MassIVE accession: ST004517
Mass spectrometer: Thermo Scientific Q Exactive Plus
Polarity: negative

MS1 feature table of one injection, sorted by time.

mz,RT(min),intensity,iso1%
507.2730,13.90,5.1e5,26
295.2280,13.90,4.9e5,19
462.1807,13.90,1.4e5,31
446.3276,13.90,1.0e5,-
356.1867,13.92,2.0e5,-
527.3043,13.93,1.9e5,29
569.3329,13.93,1.4e5,-
331.2308,13.93,1.0e5,-
399.1843,13.94,9.1e5,18
412.3434,13.94,4.1e5,-
689.4946,13.94,3.5e5,39
362.2551,13.94,3.0e5,23
525.3071,13.94,2.9e5,-
365.2697,13.94,2.9e5,26
478.2940,13.94,2.0e5,-
943.7912,13.94,1.9e5,-
691.5396,13.94,1.5e5,-
357.2184,13.94,1.3e5,-
132.8678,13.94,1.3e5,-
114.9340,13.94,1.2e5,-
144.9235,13.95,8.7e5,-
386.2914,13.95,8.2e5,29
384.2757,13.95,7.1e5,27
97.4395,13.95,2.6e5,-
299.8098,13.95,2.2e5,-
376.2622,13.95,2.1e5,-
440.1870,13.95,2.0e5,-
453.2621,13.95,1.8e5,33
413.0942,13.95,1.6e5,-
403.2818,13.95,1.6e5,-
663.5083,13.95,1.6e5,29
382.1814,13.95,1.5e5,-
489.3216,13.95,1.1e5,-
443.3166,13.95,1.1e5,-
384.2366,13.95,1.1e5,-
98.9391,13.95,1.0e5,-
421.2962,13.95,9.9e4,-
521.3307,13.96,8.6e5,27
505.2242,13.96,4.9e5,25
406.2576,13.96,4.4e5,21
435.2340,13.96,2.8e5,25
425.3025,13.96,1.6e5,-
481.2808,13.98,2.8e5,29
433.2959,13.98,2.8e5,27
474.2453,13.98,1.9e5,30
474.2861,13.98,5.9e5,29
457.2574,13.98,2.3e5,30
336.2547,13.98,2.2e5,24
496.2682,13.98,1.8e5,34
101.9808,13.99,3.2e5,-
269.2125,13.99,1.3e5,-
479.3001,13.99,1.0e5,-
392.2807,14.01,1.1e5,-
437.2543,14.02,3.8e5,27
146.9387,14.02,1.3e5,-
84.0077,14.02,1.2e5,-
480.3095,14.03,1.1e6,25
358.2520,14.03,7.2e5,20
385.2706,14.03,3.1e5,22
190.9286,14.03,2.7e5,-
563.3435,14.03,1.6e5,37
309.1743,14.04,9.5e5,13
479.3379,14.05,2.5e5,28
321.2436,14.05,1.1e5,-
451.3279,14.06,4.9e5,26
490.3390,14.06,1.5e5,-
257.2125,14.06,1.1e5,21
607.3858,14.08,2.9e5,36
365.2312,14.08,2.6e5,19
343.2492,14.08,2.5e5,20
393.2286,14.09,3.1e5,25
295.2281,14.10,1.8e5,16
455.2662,14.10,1.7e5,26
271.2282,14.11,1.3e5,-
491.3380,14.12,2.2e5,34
485.3274,14.12,1.6e5,32
321.2436,14.13,1.5e5,21
636.3494,14.13,9.6e4,35
607.3721,14.14,1.6e5,30
84.9907,14.15,7.6e5,-
349.2021,14.15,6.1e5,20
151.9965,14.15,2.6e5,6
152.9782,14.15,1.9e5,-
180.9733,14.15,1.8e5,-
287.9715,14.15,1.6e5,-
248.9606,14.15,1.6e5,6
219.9840,14.15,1.4e5,-
212.9373,14.15,1.0e5,-
185.9496,14.15,1.0e5,-
220.1470,14.16,8.3e5,14
386.2371,14.16,2.4e5,21
375.2753,14.17,1.0e5,18
447.0641,14.18,1.6e5,37
419.3013,14.18,1.0e5,24
388.3068,14.19,1.5e5,21
339.2153,14.19,9.7e4,-
427.3176,14.19,9.6e4,-
380.2265,14.20,1.0e5,20
373.1632,14.21,7.3e5,21
412.1742,14.21,3.0e5,21
507.3693,14.21,2.0e5,37
351.1814,14.21,1.3e5,23
461.3636,14.21,1.2e5,37
441.1506,14.21,1.2e5,18
516.3543,14.24,4.7e5,31
325.2750,14.24,2.8e5,20
471.2728,14.25,2.2e5,27
510.2836,14.25,1.5e5,35
523.3641,14.25,1.2e5,37
488.3017,14.27,3.8e5,35
621.4007,14.27,2.2e5,35
443.3013,14.27,2.0e5,-
124.0016,14.28,7.7e5,-
464.3145,14.28,6.8e5,23
493.3534,14.28,2.8e5,33
483.2730,14.28,2.5e5,26
313.2750,14.28,2.3e5,21
106.0411,14.29,7.7e5,-
191.0075,14.29,4.1e5,-
356.1869,14.29,1.9e5,22
326.2702,14.29,9.7e4,-
312.2545,14.30,2.2e5,15
173.9785,14.30,1.5e5,6
251.9482,14.30,1.3e5,-
258.9949,14.30,1.1e5,-
326.9824,14.30,1.1e5,-
444.3121,14.30,1.1e5,35
524.2995,14.31,3.2e5,27
606.2414,14.33,1.3e5,39
577.3746,14.34,1.3e5,31
497.2580,14.35,7.6e5,30
377.1427,14.36,1.4e5,26
101.9808,14.37,3.2e5,-
297.2436,14.37,2.4e5,21
270.9429,14.37,2.2e5,-
599.5007,14.37,1.3e5,37
84.0078,14.37,9.4e4,-
344.2807,14.38,1.7e5,21
785.6013,14.38,1.5e5,-
589.3031,14.38,6.1e5,37
451.2702,14.38,1.2e5,25
409.2361,14.38,1.0e5,22
611.2850,14.38,9.5e4,37
605.2406,14.39,1.0e5,-
351.2029,14.41,6.1e5,18
390.2138,14.41,1.0e5,-
305.1973,14.41,9.7e4,14
547.3488,14.42,1.4e5,34
555.2842,14.42,9.9e4,31
623.4160,14.43,8.1e5,38
106.0410,14.43,5.5e5,-
582.5103,14.46,4.9e5,43
407.2439,14.46,1.1e5,29
285.2436,14.47,3.2e5,18
590.3066,14.47,3.0e5,22
674.3194,14.47,1.2e5,40
696.3014,14.48,9.4e4,37
106.0411,14.49,8.4e5,-
196.0365,14.49,2.3e5,-
522.3259,14.49,9.4e4,31
144.9235,14.50,1.1e6,-
589.3032,14.50,8.5e5,-
621.5210,14.50,3.8e5,41
611.2848,14.50,1.5e5,-
327.2330,14.51,9.5e5,24
169.0255,14.51,6.5e5,6
378.3014,14.51,2.0e5,26
338.2702,14.51,1.6e5,20
512.3229,14.51,1.6e5,22
101.9808,14.52,2.7e5,-
487.1132,14.52,1.2e5,34
84.9907,14.54,6.5e5,-
327.2906,14.55,1.9e5,22
409.3073,14.56,2.5e5,26
360.2677,14.56,1.1e5,21
84.9907,14.57,6.3e5,-
163.1126,14.58,6.5e5,11
417.3010,14.58,3.2e5,30
424.2493,14.60,4.0e5,31
353.2003,14.60,3.9e5,22
106.0409,14.60,3.3e5,-
298.0057,14.60,1.8e5,-
251.9481,14.60,1.3e5,-
80.0118,14.60,1.2e5,-
84.8095,14.60,9.4e4,-
473.3118,14.61,3.4e5,26
579.3899,14.61,1.0e5,40
512.3227,14.62,2.8e5,27
327.2904,14.63,2.6e5,18
483.2728,14.64,4.6e5,26
426.3013,14.64,2.6e5,33
455.3528,14.64,1.1e5,36
116.9208,14.64,2.5e5,-
303.2330,14.66,5.6e5,20
106.0410,14.66,4.6e5,5
392.3169,14.71,3.4e5,25
101.9808,14.71,3.2e5,-
585.3431,14.73,1.1e5,37
607.3849,14.74,6.0e5,37
106.0410,14.77,1.1e6,-
183.9344,14.77,3.4e5,-
107.0363,14.77,9.8e4,-
231.9316,14.79,9.2e5,-
471.3326,14.79,8.7e5,28
116.9209,14.79,4.7e5,6
933.7492,14.79,4.6e5,67
145.9236,14.79,2.8e5,-
117.9286,14.79,2.3e5,7
187.9418,14.79,1.9e5,-
911.7662,14.79,1.9e5,71
98.9391,14.79,1.7e5,-
311.1687,14.79,1.5e5,21
132.8678,14.79,1.5e5,-
369.2646,14.79,1.4e5,-
377.2730,14.79,1.3e5,-
265.1479,14.79,1.2e5,13
353.2003,14.79,1.2e5,16
142.9289,14.79,1.1e5,-
117.9190,14.79,1.1e5,-
457.3594,14.79,1.1e5,17
114.9340,14.79,1.0e5,-
101.9337,14.81,4.5e5,4
379.1581,14.81,4.4e5,23
99.9258,14.81,3.5e5,7
134.8946,14.81,2.2e5,-
325.2383,14.81,1.9e5,19
524.3437,14.81,1.1e5,-
473.3118,14.83,1.1e5,29
391.2618,14.83,2.0e5,23
811.6687,14.83,1.5e5,60
431.3164,14.85,2.8e5,28
429.1948,14.86,1.9e5,32
421.2265,14.86,1.3e5,-
785.6526,14.87,1.1e6,53
365.2463,14.87,6.0e5,19
397.2264,14.87,5.0e5,21
523.3406,14.87,3.5e5,-
383.3531,14.87,2.2e5,26
475.3429,14.87,1.9e5,32
375.2753,14.87,1.3e5,21
362.2371,14.88,4.7e5,20
354.3015,14.88,2.2e5,23
479.3590,14.89,2.9e5,26
503.2142,14.89,1.4e5,35
606.2412,14.90,4.7e5,44
329.2487,14.90,9.4e4,21
367.2641,14.91,9.5e4,-
106.0410,14.94,4.7e5,-
375.1847,14.94,1.7e5,24
124.0015,14.95,6.8e5,-
191.0074,14.95,3.6e5,-
270.9426,14.95,9.4e4,-
173.9784,14.96,1.0e5,-
405.1737,14.98,9.8e4,28
106.0409,14.99,7.2e5,-
169.0255,15.00,4.4e5,-
146.9659,15.00,1.5e5,-
106.0410,15.02,5.0e5,-
298.0057,15.02,1.5e5,10
152.9781,15.03,1.1e5,-
441.2525,15.04,1.3e5,21
549.3644,15.04,1.3e5,28
168.9867,15.04,1.2e5,-
588.3753,15.04,1.1e5,30
84.9907,15.05,5.3e5,-
101.9808,15.05,4.2e5,-
151.9965,15.05,1.5e5,5
144.9234,15.07,9.1e5,-
591.2611,15.10,2.5e5,42
368.3168,15.10,1.2e5,27
428.3168,15.14,1.4e5,28
107.0363,15.14,1.1e5,-
100.9336,15.15,9.6e5,-
299.2591,15.18,2.1e5,20
459.2903,15.18,1.3e5,34
146.9659,15.18,1.3e5,-
481.1569,15.18,1.2e5,29
144.9234,15.19,8.7e5,-
394.3324,15.24,5.2e5,23
134.8946,15.24,1.7e5,-
475.3276,15.24,9.7e4,25
116.9284,15.25,8.8e5,-
231.9316,15.25,5.4e5,-
116.9208,15.25,4.7e5,7
101.9337,15.25,3.3e5,5
293.1793,15.25,2.4e5,14
339.1998,15.25,2.1e5,22
265.1479,15.25,1.9e5,13
255.2330,15.25,1.5e5,17
465.3042,15.25,1.4e5,23
98.9391,15.25,1.3e5,-
509.2883,15.25,1.3e5,28
117.9190,15.25,1.2e5,-
187.9419,15.25,1.1e5,-
311.1687,15.25,1.1e5,16
128.0353,15.25,1.1e5,-
327.2904,15.25,1.1e5,-
142.9289,15.25,1.0e5,-
106.0410,15.26,5.2e5,-
145.9236,15.26,2.4e5,9
481.1570,15.26,2.1e5,32
113.9262,15.26,2.0e5,-
355.1582,15.27,3.3e5,19
169.0254,15.29,5.8e5,7
124.0015,15.31,3.8e5,3
101.9808,15.31,2.3e5,-
191.0075,15.31,1.8e5,6
183.9343,15.31,2.9e5,2
84.9907,15.31,2.3e5,-
146.9659,15.31,1.3e5,-
107.0362,15.33,1.8e5,-
90.0097,15.33,1.6e5,-
131.0362,15.33,1.3e5,-
83.0251,15.33,1.1e5,-
281.2484,15.35,4.4e5,21
325.1841,15.35,4.1e5,18
99.9258,15.35,2.7e5,-
381.1737,15.35,2.6e5,24
339.1997,15.35,2.0e5,21
388.2525,15.35,1.9e5,21
265.1478,15.35,1.7e5,14
293.1792,15.35,1.6e5,16
366.2647,15.35,1.5e5,18
465.3040,15.35,1.1e5,34
327.2540,15.37,4.1e5,21
84.9907,15.39,1.8e5,-
145.0516,15.39,1.3e5,-
124.0016,15.39,1.3e5,-
131.0361,15.39,1.1e5,-
83.0251,15.39,9.5e4,-
467.2776,15.42,1.4e5,24
106.0410,15.42,7.6e5,-
116.9284,15.42,4.3e5,-
113.9261,15.42,1.7e5,-
107.0362,15.42,1.2e5,-
483.3147,15.42,1.1e5,29
99.9258,15.44,2.1e5,-
337.2054,15.44,1.5e5,22
393.2776,15.45,1.3e5,23
145.0519,15.47,1.2e5,-
116.9284,15.48,1.9e5,-
124.0015,15.50,3.3e5,-
191.0074,15.50,1.5e5,7
101.9808,15.50,1.4e5,-
124.0015,15.53,3.3e5,-
89.0244,15.55,1.0e5,-
106.0410,15.56,5.1e5,-
106.0410,15.59,7.1e5,-
89.0244,15.59,1.1e5,-
99.9257,15.60,9.8e4,-
497.2942,15.62,1.5e5,31
403.3065,15.63,1.8e5,24
653.5110,15.63,1.0e5,44
457.2262,15.64,4.6e5,32
393.2778,15.64,2.7e5,25
701.5359,15.64,1.9e5,48
100.9336,15.66,8.4e5,-
99.9258,15.66,1.2e5,5
84.0090,15.67,1.0e6,-
144.9234,15.67,8.1e5,-
116.9284,15.67,1.2e5,-
90.0097,15.67,1.0e5,-
116.9208,15.68,1.6e5,-
124.0015,15.71,3.0e5,-
423.3270,15.72,2.6e5,30
603.3901,15.75,2.6e5,41
642.4008,15.75,1.9e5,42
116.9208,15.75,1.3e5,-
145.0518,15.76,1.1e5,7
577.3744,15.82,1.7e5,35
99.9257,15.83,9.4e4,-
191.0074,15.85,1.4e5,7
124.0015,15.85,3.1e5,4
106.0409,15.86,1.0e6,-
84.9907,15.86,1.1e5,-
144.9234,15.87,6.2e5,-
99.9257,15.89,9.5e4,-
511.3097,15.89,1.1e5,-
84.9906,15.90,1.2e5,-
90.0097,15.92,1.8e5,-
131.0361,15.92,1.1e5,-
89.0244,15.92,9.7e4,4
106.0410,15.96,8.5e5,-
84.9906,15.98,1.2e5,-
89.0244,15.98,1.0e5,-
116.9208,16.00,1.2e5,-
90.0097,16.01,1.7e5,-
131.0363,16.01,1.4e5,-
116.0253,16.01,9.7e4,-
106.0409,16.02,9.1e5,-
169.0254,16.05,4.9e5,-
131.0362,16.05,1.0e5,-
145.0519,16.05,9.8e4,-
116.9285,16.06,1.8e5,-
145.9236,16.06,1.4e5,-
116.9284,16.08,2.2e5,-
383.1894,16.08,2.2e5,26
99.9257,16.08,2.0e5,6
231.9316,16.08,1.8e5,-
655.5302,16.08,1.8e5,51
